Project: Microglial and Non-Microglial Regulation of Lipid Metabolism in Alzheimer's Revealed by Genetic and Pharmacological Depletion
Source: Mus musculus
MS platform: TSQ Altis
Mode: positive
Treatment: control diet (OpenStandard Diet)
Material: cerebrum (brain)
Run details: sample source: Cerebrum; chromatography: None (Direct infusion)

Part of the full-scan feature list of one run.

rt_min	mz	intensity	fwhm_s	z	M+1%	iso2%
0.90	929.3	2.9e5	253	-	-	-
0.90	894.1	2.9e5	270	-	-	-
0.90	998.1	2.6e5	261	-	-	-
0.90	646.9	2.5e5	11	-	-	-
0.92	910.8	2.9e5	16	-	-	-
0.92	612.2	2.1e5	255	-	-	-
0.94	958.7	2.8e5	306	-	-	-
0.94	974.7	2.8e5	269	-	-	-
0.94	602.7	2.6e5	250	-	-	-
0.94	948.1	2.5e5	255	-	-	-
0.94	639.9	2.5e5	256	-	-	-
0.94	955.0	2.4e5	29	-	-	-
0.94	627.0	2.4e5	4	-	-	-
0.95	686.5	2.8e5	252	-	-	-
0.95	988.7	2.5e5	17	-	-	-
0.95	987.8	2.5e5	276	-	-	-
0.95	556.8	2.2e5	8	-	-	-
0.97	616.5	2.9e5	268	-	-	-
0.97	655.5	2.8e5	271	-	-	-
0.97	561.4	2.3e5	7	-	-	-
0.97	664.5	2.1e5	254	-	-	-
0.97	656.9	1.9e5	249	-	-	-
0.97	999.6	1.6e5	248	-	-	-
0.99	991.3	2.9e5	259	-	-	-
0.99	605.0	2.7e5	244	-	-	-
0.99	607.5	2.7e5	268	-	-	-
0.99	920.3	2.6e5	256	-	-	-
0.99	640.4	2.4e5	248	-	-	-
0.99	975.1	2.3e5	257	-	-	-
0.99	994.1	2.3e5	245	-	-	-
0.99	592.2	2.2e5	12	-	-	-
0.99	643.7	2.2e5	248	-	-	-
1.00	650.1	2.1e5	246	-	-	-
5.02	688.8	2.5e5	244	-	-	-
5.02	615.0	2.2e5	250	-	-	-
5.04	623.0	2.6e5	257	-	-	-
5.04	678.6	2.3e5	260	-	-	-
5.04	880.2	1.9e5	247	-	-	-
5.05	973.0	2.8e5	250	-	-	-
5.05	634.1	2.5e5	275	-	-	-
5.05	685.8	1.9e5	246	-	-	-
5.06	922.8	2.9e5	6	-	-	-
5.06	994.5	2.7e5	9	-	-	-
5.06	977.9	2.6e5	29	-	-	-
5.08	930.3	2.8e5	11	-	-	-
5.08	976.3	2.5e5	6	-	-	-
5.08	985.5	2.4e5	279	-	-	-
5.08	894.4	2.2e5	6	-	-	-
5.09	945.1	2.7e5	249	-	-	-
5.09	637.0	2.3e5	252	-	-	-
5.10	714.0	2.3e5	9	-	-	-
5.10	714.8	2.2e5	5	-	-	-
5.10	664.1	2.1e5	5	-	-	-
5.12	949.2	2.7e5	7	-	-	-
5.12	995.7	2.5e5	326	-	-	-
5.12	620.7	2.1e5	6	-	-	-
5.12	622.6	2.0e5	9	-	-	-
5.12	608.1	1.6e5	11	-	-	-
5.13	873.8	2.8e5	6	-	-	-
5.13	917.3	2.5e5	15	-	-	-
5.13	967.5	2.4e5	258	-	-	-
5.13	921.1	2.1e5	20	-	-	-
5.13	640.9	1.7e5	6	-	-	-
5.13	665.7	1.6e5	4	-	-	-
5.13	611.7	1.5e5	6	-	-	-
5.14	939.4	2.9e5	258	-	-	-
5.14	950.2	2.9e5	12	-	-	-
5.14	625.8	2.6e5	255	-	-	-
5.14	989.4	2.2e5	9	-	-	-
5.14	662.9	2.2e5	12	-	-	-
5.16	981.5	2.4e5	16	-	-	-
5.16	959.4	2.3e5	6	-	-	-
5.17	984.5	2.8e5	284	-	-	-
5.17	664.4	1.9e5	23	-	-	-
5.17	936.1	1.7e5	5	-	-	-
5.17	636.7	1.0e5	6	-	-	-
5.18	867.3	2.9e5	266	-	-	-
5.18	966.7	2.8e5	295	-	-	-
5.18	909.3	2.4e5	6	-	-	-
5.18	718.0	2.4e5	9	-	-	-
5.18	955.3	2.3e5	16	-	-	-
5.18	616.2	2.1e5	4	-	-	-
5.20	649.1	2.8e5	262	-	-	-
5.21	895.9	2.8e5	13	-	-	-
5.21	961.6	2.6e5	6	-	-	-
5.21	677.6	2.6e5	10	-	-	-
5.21	873.5	2.3e5	5	-	-	-
5.21	650.9	1.9e5	7	-	-	-
5.22	952.4	2.9e5	9	-	-	-
5.22	982.9	2.7e5	7	-	-	-
5.22	878.2	2.7e5	9	-	-	-
5.22	687.9	2.7e5	6	-	-	-
5.22	951.0	2.6e5	11	-	-	-
5.22	954.0	2.6e5	262	-	-	-
5.22	637.0	2.6e5	6	-	-	-
5.22	982.0	2.6e5	261	-	-	-
5.22	967.1	2.4e5	6	-	-	-
5.22	620.3	2.3e5	5	-	-	-
5.22	650.1	2.1e5	7	-	-	-
5.22	606.0	1.8e5	10	-	-	-
5.24	988.3	2.8e5	277	-	-	-
5.24	934.1	2.8e5	16	-	-	-
5.24	996.5	2.2e5	13	-	-	-
5.25	986.6	2.8e5	273	-	-	-
5.26	853.1	2.7e5	9	-	-	-
5.26	910.9	2.6e5	10	-	-	-
5.26	618.6	2.6e5	9	-	-	-
5.26	720.1	2.3e5	9	-	-	-
5.26	642.9	1.8e5	9	-	-	-
5.28	721.0	2.9e5	14	-	-	-
5.28	947.1	2.7e5	10	-	-	-
5.28	944.0	2.4e5	11	-	-	-
5.28	665.7	2.3e5	26	-	-	-
5.29	956.2	2.9e5	13	-	-	-
5.29	976.3	2.7e5	16	-	-	-
5.29	901.9	2.4e5	9	-	-	-
5.29	996.9	2.3e5	3	-	-	-
5.29	887.1	2.2e5	9	-	-	-
5.29	667.0	2.0e5	8	-	-	-
5.30	961.9	2.8e5	5	-	-	-
5.30	647.1	2.4e5	12	-	-	-
5.30	678.1	2.1e5	13	-	-	-
5.30	606.9	1.9e5	14	-	-	-
5.30	616.8	1.9e5	8	-	-	-
5.32	889.7	2.9e5	8	-	-	-
5.32	665.3	2.0e5	18	-	-	-
5.32	609.9	1.6e5	10	-	-	-
5.33	629.7	2.9e5	10	-	-	-
5.33	906.9	2.8e5	9	-	-	-
5.33	979.7	2.8e5	360	-	-	-
5.33	998.0	2.3e5	6	-	-	-
5.33	614.6	1.5e5	8	-	-	-
5.33	662.8	1.3e5	5	-	-	-
5.34	967.5	2.6e5	21	-	-	-
5.34	974.1	2.5e5	16	-	-	-
5.34	981.8	2.5e5	5	-	-	-
5.34	617.1	2.1e5	9	-	-	-
5.34	608.9	2.0e5	5	-	-	-
5.36	703.5	2.7e5	26	-	-	-
5.36	936.0	2.6e5	12	-	-	-
5.36	661.1	2.5e5	9	-	-	-
5.36	997.2	2.2e5	9	-	-	-
5.37	949.6	2.8e5	305	-	-	-
5.37	908.9	2.8e5	9	-	-	-
5.37	978.9	2.2e5	7	-	-	-
5.37	686.7	1.9e5	18	-	-	-
5.37	659.0	1.8e5	18	-	-	-
5.38	715.1	2.8e5	35	-	-	-
5.38	873.2	2.6e5	13	-	-	-
5.38	957.3	2.4e5	15	-	-	-
5.38	625.7	2.2e5	8	-	-	-
5.40	663.2	2.3e5	6	-	-	-
5.41	916.2	2.7e5	11	-	-	-
5.41	621.7	2.0e5	8	-	-	-
5.42	983.8	2.9e5	5	-	-	-
5.42	937.6	2.8e5	327	-	-	-
5.42	942.2	2.8e5	23	-	-	-
5.42	891.2	2.7e5	10	-	-	-
5.42	971.7	2.6e5	10	-	-	-
5.42	690.9	2.5e5	7	-	-	-
5.42	991.3	2.4e5	8	-	-	-
5.42	911.2	2.3e5	14	-	-	-
5.42	678.6	2.1e5	16	-	-	-
5.42	883.2	2.0e5	9	-	-	-
5.42	630.9	1.8e5	6	-	-	-
5.44	934.7	2.8e5	6	-	-	-
5.44	947.7	2.6e5	38	-	-	-
5.44	966.9	2.6e5	22	-	-	-
5.44	677.7	2.2e5	7	-	-	-
5.45	938.6	2.9e5	6	-	-	-
5.45	978.6	2.8e5	7	-	-	-
5.45	604.1	2.8e5	18	-	-	-
5.45	988.5	2.8e5	18	-	-	-
5.45	728.8	2.6e5	18	-	-	-
5.45	940.1	2.5e5	10	-	-	-
5.45	671.1	2.2e5	7	-	-	-
5.45	622.7	1.4e5	7	-	-	-
5.46	922.9	2.9e5	30	1	79	-
5.46	933.9	2.7e5	7	-	-	-
5.46	872.0	2.5e5	11	-	-	-
5.46	671.7	2.2e5	14	-	-	-
5.46	662.1	1.9e5	14	-	-	-
5.48	998.5	2.6e5	28	-	-	-
5.48	668.2	2.5e5	15	-	-	-
5.48	977.1	2.5e5	5	-	-	-
5.48	889.1	2.3e5	8	-	-	-
5.48	611.7	2.0e5	9	-	-	-
5.48	640.7	1.8e5	5	-	-	-
5.49	970.0	2.7e5	3	-	-	-
5.49	956.7	2.7e5	20	1	90	-
5.49	974.6	2.7e5	25	-	-	-
5.49	662.9	2.6e5	4	-	-	-
5.49	961.4	2.6e5	42	-	-	-
5.49	991.8	2.6e5	6	-	-	-
5.49	702.5	2.5e5	275	-	-	-
5.49	650.5	2.1e5	21	-	-	-
5.49	691.8	1.7e5	10	-	-	-
5.50	905.9	2.8e5	8	-	-	-
5.50	929.1	2.7e5	52	-	-	-
5.50	984.6	2.6e5	14	-	-	-
